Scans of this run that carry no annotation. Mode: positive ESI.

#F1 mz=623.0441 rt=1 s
331.953  82;
393.971  148;
413.976  96;
415.975  94;
455.987  168;
475.990  170;
477.988  379;
540.005  1000;
541.006  133;
558.017  268

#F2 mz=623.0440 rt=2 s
331.953  83;
393.969  190;
413.977  139;
415.973  84;
455.987  213;
475.993  155;
477.990  350;
540.005  1000;
541.008  118;
558.016  385

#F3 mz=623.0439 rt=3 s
351.956  65;
393.970  207;
413.978  96;
415.972  126;
455.985  140;
475.992  215;
477.990  383;
540.006  1000;
541.004  94;
558.016  278

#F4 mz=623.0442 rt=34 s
351.957  79;
393.970  203;
413.974  102;
415.969  108;
455.986  165;
475.994  161;
477.991  416;
540.005  1000;
541.009  151;
558.016  315

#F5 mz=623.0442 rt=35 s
331.956  74;
393.968  192;
413.979  119;
415.970  105;
455.987  146;
475.993  196;
477.987  371;
540.004  1000;
541.009  117;
558.016  307

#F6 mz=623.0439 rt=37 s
331.953  99;
393.968  222;
413.976  161;
415.973  167;
455.987  158;
475.991  164;
477.988  328;
540.006  1000;
541.004  88;
558.017  378

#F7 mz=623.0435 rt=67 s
331.952  91;
393.968  161;
413.978  116;
415.970  153;
455.987  181;
475.993  200;
477.987  366;
540.007  1000;
541.008  108;
558.015  340

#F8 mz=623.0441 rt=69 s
331.951  103;
393.969  202;
413.978  109;
415.970  95;
455.985  177;
475.992  232;
477.988  413;
540.006  1000;
541.009  90;
558.018  259

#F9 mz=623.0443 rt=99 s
393.972  253;
395.966  81;
415.969  165;
455.987  101;
475.993  202;
477.988  351;
478.991  82;
540.006  1000;
541.010  106;
558.019  292

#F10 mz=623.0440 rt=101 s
331.949  120;
393.969  197;
413.976  109;
415.975  132;
455.984  212;
475.995  153;
477.990  278;
540.006  1000;
541.011  126;
558.017  354

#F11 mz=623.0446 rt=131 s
331.951  90;
393.970  133;
413.976  172;
415.972  144;
455.990  165;
475.993  161;
477.988  393;
540.005  1000;
541.007  145;
558.018  307

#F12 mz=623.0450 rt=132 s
331.956  72;
393.971  178;
413.977  101;
415.974  124;
455.987  160;
475.992  178;
477.988  392;
540.006  1000;
541.012  111;
558.017  273

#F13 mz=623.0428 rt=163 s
331.951  142;
393.969  206;
413.978  118;
415.968  100;
455.987  186;
475.993  184;
477.990  347;
540.006  1000;
541.008  111;
558.016  364

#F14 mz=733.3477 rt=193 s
175.111  73;
203.065  59;
242.069  57;
445.258  125;
561.179  67;
574.291  102;
622.037  94;
644.014  1000;
645.333  96;
709.250  59

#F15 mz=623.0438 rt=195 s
351.960  87;
393.970  132;
413.972  84;
415.972  113;
455.989  150;
475.994  192;
477.990  352;
540.006  1000;
541.012  107;
558.016  278

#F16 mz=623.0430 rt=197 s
331.952  99;
393.970  220;
413.975  130;
415.971  132;
455.989  160;
475.991  141;
477.989  297;
540.004  1000;
541.005  125;
558.017  279

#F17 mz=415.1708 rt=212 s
153.020  106;
171.032  51;
189.040  49;
209.047  398;
227.057  1000;
228.062  82;
245.069  718;
246.069  54;
263.077  297;
264.077  42

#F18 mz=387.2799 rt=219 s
97.993  37;
178.119  249;
188.915  29;
205.130  1000;
206.133  134;
254.948  32;
270.948  50;
304.825  33;
312.901  33

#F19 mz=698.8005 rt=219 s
120.079  634;
177.086  1000;
235.106  193;
240.132  127;
324.152  230;
325.156  100;
382.175  110;
497.197  194;
624.145  107;
654.258  112

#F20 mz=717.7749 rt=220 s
177.083  311;
205.092  335;
324.150  315;
469.664  353;
629.726  294;
682.242  1000;
682.739  421;
708.744  493;
709.245  503;
709.759  486

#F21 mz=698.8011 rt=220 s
120.078  515;
177.085  1000;
207.107  108;
235.109  228;
324.152  331;
337.146  111;
606.132  109;
611.238  140;
612.228  166;
644.005  134

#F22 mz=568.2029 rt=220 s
137.058  698;
234.088  150;
252.100  250;
256.106  1000;
257.109  143;
264.099  591;
265.105  261;
266.115  253;
268.107  936;
392.158  799

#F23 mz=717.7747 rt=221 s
392.153  606;
518.807  691;
527.180  628;
682.753  734;
708.749  1000;
709.249  649;
709.742  713;
715.139  915

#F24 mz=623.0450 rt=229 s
331.954  93;
393.968  140;
413.977  124;
415.972  103;
455.987  138;
475.994  234;
477.986  341;
540.005  1000;
541.005  93;
558.018  305

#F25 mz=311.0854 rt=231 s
92.048  391;
108.043  691;
141.051  88;
154.060  166;
156.009  267;
156.075  1000;
157.078  68;
173.057  121;
218.022  61;
245.102  89

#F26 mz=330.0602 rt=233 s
92.047  383;
108.044  1000;
140.917  291;
156.008  524;
156.072  471;
217.039  335;
245.093  251;
311.078  894;
328.081  568

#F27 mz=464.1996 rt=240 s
137.059  238;
150.086  56;
171.044  52;
175.073  56;
203.068  1000;
214.913  53;
280.883  51;
288.157  880;
289.168  75;
351.012  51

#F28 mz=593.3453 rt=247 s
90.977  35;
343.162  552;
344.172  1000;
345.175  291;
346.174  34;
466.230  45;
468.247  172;
469.251  221;
470.264  38

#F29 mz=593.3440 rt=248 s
343.163  1000;
344.172  452;
345.181  198;
464.787  56;
468.247  127;
469.258  69;
470.269  230;
591.324  54;
593.338  235

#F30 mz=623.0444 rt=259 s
351.958  92;
393.969  208;
413.976  110;
415.972  104;
455.987  174;
475.990  192;
477.989  334;
540.005  1000;
541.011  114;
558.017  276

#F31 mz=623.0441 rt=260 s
331.950  94;
393.969  161;
413.978  175;
415.971  114;
455.986  153;
475.994  218;
477.987  295;
540.006  1000;
541.008  135;
558.015  263

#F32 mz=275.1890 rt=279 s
79.053  215;
81.069  323;
83.083  636;
91.053  118;
97.100  1000;
107.083  470;
125.094  870;
153.089  102;
171.101  400;
189.108  123

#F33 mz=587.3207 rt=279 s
245.066  62;
263.082  36;
313.132  676;
314.132  67;
331.142  1000;
332.147  130;
349.148  69;
350.155  28;
400.954  26;
464.217  29

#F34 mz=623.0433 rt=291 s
331.952  118;
393.970  190;
413.979  132;
415.971  123;
455.986  162;
475.994  212;
477.989  385;
540.004  1000;
541.006  94;
558.017  218

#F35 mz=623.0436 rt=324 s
351.957  88;
393.968  159;
413.976  149;
415.970  124;
455.984  170;
475.995  266;
477.990  353;
540.006  1000;
541.003  122;
558.014  370

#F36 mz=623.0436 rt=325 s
331.950  74;
393.970  170;
413.977  77;
415.973  101;
455.988  123;
475.993  203;
477.989  415;
540.006  1000;
541.010  115;
558.022  243

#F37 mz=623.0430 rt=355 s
393.969  188;
413.977  106;
415.971  101;
455.986  161;
457.982  67;
475.991  202;
477.988  408;
540.004  1000;
541.007  120;
558.014  264

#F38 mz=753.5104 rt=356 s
184.070  1000;
247.037  877;
566.011  923

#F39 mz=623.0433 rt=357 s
393.970  240;
413.977  191;
415.969  106;
455.987  227;
475.993  185;
477.989  316;
540.006  1000;
541.005  117;
558.011  250;
559.020  67

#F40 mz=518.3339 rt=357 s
86.094  59;
104.105  328;
124.997  60;
184.072  1000;
185.074  77;
311.255  89;
431.248  86;
449.257  95;
457.225  42;
500.316  39

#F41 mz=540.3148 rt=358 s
86.095  49;
104.105  391;
124.998  144;
184.072  1000;
185.078  68;
258.103  36;
481.230  60;
482.242  49;
483.227  99;
505.206  46

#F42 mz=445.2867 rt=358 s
83.084  98;
97.099  309;
125.096  523;
171.099  667;
189.109  187;
221.152  131;
239.163  156;
257.173  1000;
258.174  185;
427.263  144

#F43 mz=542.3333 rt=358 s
86.095  69;
104.105  334;
124.997  122;
184.072  1000;
185.072  35;
258.107  24;
481.238  21;
524.310  39

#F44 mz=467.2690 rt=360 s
257.172  93;
259.438  54;
431.243  44;
467.262  1000

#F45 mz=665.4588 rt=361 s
295.149  1000;
379.997  770

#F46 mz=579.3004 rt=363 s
104.107  165;
184.072  90;
329.200  46;
457.234  58;
476.244  48;
495.328  45;
532.271  60;
550.839  48;
577.391  1000

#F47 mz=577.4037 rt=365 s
94.066  294;
104.105  1000;
457.235  433

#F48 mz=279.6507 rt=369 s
86.095  579;
104.106  403;
112.990  454;
124.997  768;
136.929  245;
162.945  446;
166.061  171;
181.023  276;
184.072  1000;
240.097  708

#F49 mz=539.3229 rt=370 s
86.096  106;
104.105  78;
146.980  423;
176.990  38;
184.072  1000;
308.256  73;
337.271  325;
359.253  85;
483.250  799;
484.249  144

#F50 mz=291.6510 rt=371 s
86.095  413;
104.106  450;
112.989  256;
124.998  633;
136.927  128;
162.944  292;
166.061  126;
180.957  172;
184.073  1000;
240.097  542

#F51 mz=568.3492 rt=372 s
81.068  24;
86.094  76;
124.999  33;
146.981  139;
184.071  1000;
185.077  38;
186.076  37;
507.246  103;
508.243  37;
566.327  55

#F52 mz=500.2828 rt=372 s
171.102  118;
195.001  92;
229.145  91;
257.170  177;
337.270  210;
361.275  156;
362.278  157;
439.224  171;
457.231  1000;
458.230  235

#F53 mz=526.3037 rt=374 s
104.105  155;
184.072  161;
185.074  203;
195.001  196;
354.273  137;
385.270  581;
463.221  165;
481.230  1000;
482.229  291;
526.307  671

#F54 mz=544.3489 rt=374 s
86.095  65;
104.105  432;
146.980  252;
184.071  373;
337.271  97;
338.274  36;
483.248  1000;
484.250  260;
485.254  57;
542.319  119

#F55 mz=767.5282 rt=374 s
104.105  1000;
184.071  363;
213.111  149;
455.181  135;
510.269  180;
520.344  403;
539.313  154;
542.320  372;
668.146  137;
765.402  171

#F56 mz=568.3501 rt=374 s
86.096  42;
104.106  702;
124.995  53;
146.979  40;
184.072  1000;
185.074  55;
507.245  420;
508.252  104;
550.332  88;
568.345  71

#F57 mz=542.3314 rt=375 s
86.095  97;
104.105  582;
124.998  70;
146.980  108;
184.072  1000;
185.075  46;
337.273  57;
483.248  450;
484.250  117;
526.329  39

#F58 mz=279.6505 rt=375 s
86.095  139;
104.105  497;
112.989  517;
124.998  222;
131.000  157;
136.930  191;
162.944  408;
180.956  186;
184.071  1000;
192.955  208

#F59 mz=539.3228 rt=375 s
86.095  44;
104.105  802;
146.980  51;
184.072  272;
337.275  61;
483.247  1000;
484.251  159;
502.328  74;
509.778  65;
510.279  50

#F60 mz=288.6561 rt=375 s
86.096  300;
104.106  635;
105.069  158;
112.990  200;
124.998  207;
136.928  152;
162.944  263;
184.071  1000;
192.956  264;
240.096  159

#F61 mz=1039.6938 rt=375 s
104.106  143;
184.070  49;
520.339  1000;
521.342  281;
522.351  35;
534.356  21;
542.321  153;
543.325  26;
544.335  25;
623.437  28

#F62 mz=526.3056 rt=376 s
104.105  292;
105.109  188;
184.071  940;
185.074  359;
186.075  334;
297.167  830;
298.174  206;
337.196  541;
523.340  184;
526.305  1000

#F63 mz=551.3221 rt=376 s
104.106  1000;
105.109  53;
184.072  53;
240.096  79;
502.328  108;
507.246  60;
521.773  195;
522.276  91;
526.328  117;
551.314  589

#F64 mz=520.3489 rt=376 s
86.095  84;
104.105  341;
124.998  82;
166.061  20;
184.071  1000;
185.075  64;
258.108  22;
337.272  32;
502.328  40

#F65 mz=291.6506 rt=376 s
104.105  526;
112.989  329;
124.998  219;
131.000  203;
136.928  217;
162.945  395;
180.956  179;
184.072  1000;
192.955  272;
210.966  167

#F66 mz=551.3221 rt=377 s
86.094  90;
104.105  1000;
184.071  108;
497.200  49;
502.332  94;
521.770  67;
526.328  141;
542.318  63;
544.350  59;
551.314  402

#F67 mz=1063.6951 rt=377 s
104.106  532;
184.072  100;
520.339  752;
521.342  395;
542.323  284;
543.326  137;
544.338  1000;
545.336  198;
566.326  145;
1061.657  155

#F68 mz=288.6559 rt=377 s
86.096  228;
91.053  246;
104.105  583;
112.988  395;
131.001  215;
136.931  246;
162.945  355;
180.955  214;
184.072  1000;
192.957  352

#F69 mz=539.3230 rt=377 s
86.095  73;
104.105  724;
124.998  21;
146.979  34;
184.071  1000;
258.108  33;
483.247  559;
484.249  107;
526.326  149

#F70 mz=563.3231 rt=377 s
86.095  56;
104.105  700;
105.109  29;
146.979  31;
184.072  145;
507.248  1000;
508.251  181;
526.332  43;
533.772  31

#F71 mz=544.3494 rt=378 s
86.095  71;
104.105  340;
105.108  24;
124.998  67;
166.061  21;
184.071  1000;
185.075  55;
483.249  38;
526.328  35

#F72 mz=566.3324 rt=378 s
86.095  113;
104.105  640;
105.111  35;
124.999  42;
146.981  234;
184.071  1000;
185.073  38;
507.248  862;
508.248  261;
550.328  37

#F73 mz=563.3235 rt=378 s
86.096  72;
104.106  388;
133.090  33;
164.113  40;
184.071  177;
288.928  53;
371.227  33;
507.247  1000;
508.249  321;
526.338  35

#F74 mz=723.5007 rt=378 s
104.105  1000;
184.073  464;
582.283  421;
612.864  429

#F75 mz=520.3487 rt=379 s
86.095  152;
104.106  243;
109.097  68;
124.998  121;
146.980  878;
184.071  1000;
313.271  813;
314.275  172;
459.247  390;
518.319  110

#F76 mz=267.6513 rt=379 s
86.095  181;
104.105  174;
112.991  213;
124.999  458;
136.930  182;
162.942  146;
166.062  183;
184.070  1000;
186.219  118;
240.098  347

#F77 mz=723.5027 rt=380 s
104.105  1000;
184.073  508;
314.274  278;
459.260  524;
482.738  290;
518.324  825;
519.340  409;
592.235  282

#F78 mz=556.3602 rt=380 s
104.103  1000;
133.084  547;
184.076  467;
237.108  496;
266.058  503;
302.074  679;
313.053  452

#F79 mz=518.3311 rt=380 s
86.096  129;
104.105  264;
146.980  1000;
184.071  462;
240.098  68;
257.244  90;
313.272  897;
314.275  214;
459.247  548;
460.252  115

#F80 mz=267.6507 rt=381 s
86.095  217;
104.106  314;
112.989  247;
124.998  500;
136.929  239;
162.946  272;
180.955  249;
181.026  189;
184.072  1000;
240.099  417

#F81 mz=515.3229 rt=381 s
86.095  95;
104.105  130;
146.979  666;
184.072  110;
240.097  129;
313.272  559;
459.246  1000;
460.249  135;
512.322  81;
512.827  112

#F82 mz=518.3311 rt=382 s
86.094  137;
104.105  258;
124.998  68;
146.980  762;
184.072  1000;
185.074  91;
313.273  671;
314.279  234;
459.248  426;
460.252  84

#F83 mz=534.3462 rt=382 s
89.060  658;
330.918  807;
485.973  527;
531.321  1000

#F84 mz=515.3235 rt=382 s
146.979  220;
184.069  159;
313.270  348;
314.273  88;
459.249  1000;
460.251  253;
512.323  792;
512.826  318;
513.325  281;
515.319  98

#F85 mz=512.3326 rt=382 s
184.072  984;
268.640  1000

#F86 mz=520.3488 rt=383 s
86.097  97;
104.105  256;
124.997  84;
146.983  141;
184.071  1000;
185.074  64;
199.096  74;
313.275  199;
446.244  54;
459.249  105

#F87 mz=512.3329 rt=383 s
104.111  614;
145.121  518;
184.075  755;
509.306  1000

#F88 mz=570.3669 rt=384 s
86.095  47;
104.106  332;
105.110  22;
124.999  38;
146.978  22;
166.063  33;
184.071  1000;
185.073  60;
258.109  23;
552.344  51

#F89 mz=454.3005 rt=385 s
95.085  59;
98.983  128;
155.003  68;
226.990  58;
282.271  97;
313.271  1000;
314.275  131;
328.087  53;
333.177  60

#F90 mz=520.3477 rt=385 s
86.095  65;
104.105  367;
146.980  196;
184.072  39;
313.274  164;
314.277  43;
459.248  1000;
460.251  240;
461.255  53;
518.324  91

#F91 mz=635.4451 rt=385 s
104.105  848;
171.927  150;
184.075  154;
262.079  150;
296.051  180;
459.248  1000;
492.170  204;
518.321  344;
553.350  147;
592.255  202

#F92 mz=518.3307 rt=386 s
86.095  111;
104.106  718;
105.109  51;
146.980  222;
313.272  264;
314.277  58;
459.248  1000;
460.250  250;
478.328  72;
518.323  92

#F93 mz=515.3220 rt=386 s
86.096  42;
104.105  715;
105.109  50;
146.980  51;
313.272  87;
459.247  1000;
460.250  130;
478.329  119;
485.775  93;
486.278  54

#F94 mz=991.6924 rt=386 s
104.105  58;
184.072  42;
478.328  31;
496.340  1000;
497.344  241;
498.346  44;
518.318  23;
599.440  29

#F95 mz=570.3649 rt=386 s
104.106  837;
105.109  83;
184.072  1000;
185.075  95;
431.176  46;
459.249  48;
478.256  85;
534.286  47;
552.353  43;
570.357  136

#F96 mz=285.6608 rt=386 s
86.093  103;
104.106  487;
112.989  625;
131.002  105;
136.928  234;
162.944  322;
180.956  148;
184.072  1000;
192.956  172;
198.966  109

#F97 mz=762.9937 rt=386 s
104.105  443;
105.109  47;
184.071  248;
459.248  93;
496.341  66;
515.312  139;
515.814  103;
518.321  1000;
519.324  189;
760.586  210

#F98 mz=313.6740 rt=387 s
104.105  330;
112.988  193;
131.000  308;
158.037  170;
167.041  212;
184.072  1000;
192.955  170;
210.967  127;
268.146  168;
295.192  135

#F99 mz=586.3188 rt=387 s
86.092  67;
104.105  643;
146.978  80;
313.273  92;
459.247  1000;
460.248  213;
482.733  81;
518.322  538;
519.328  142;
583.340  69

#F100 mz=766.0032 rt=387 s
104.106  402;
496.336  70;
515.313  144;
515.817  86;
518.321  1000;
519.326  276;
762.980  451;
763.481  417;
763.983  230;
764.486  86

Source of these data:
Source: Homo sapiens
Instrument: maXis
Preparation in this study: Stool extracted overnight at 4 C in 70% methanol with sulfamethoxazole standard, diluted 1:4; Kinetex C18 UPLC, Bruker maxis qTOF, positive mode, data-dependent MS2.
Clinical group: inflammatory bowel disease
Material: blood serum
Dataset: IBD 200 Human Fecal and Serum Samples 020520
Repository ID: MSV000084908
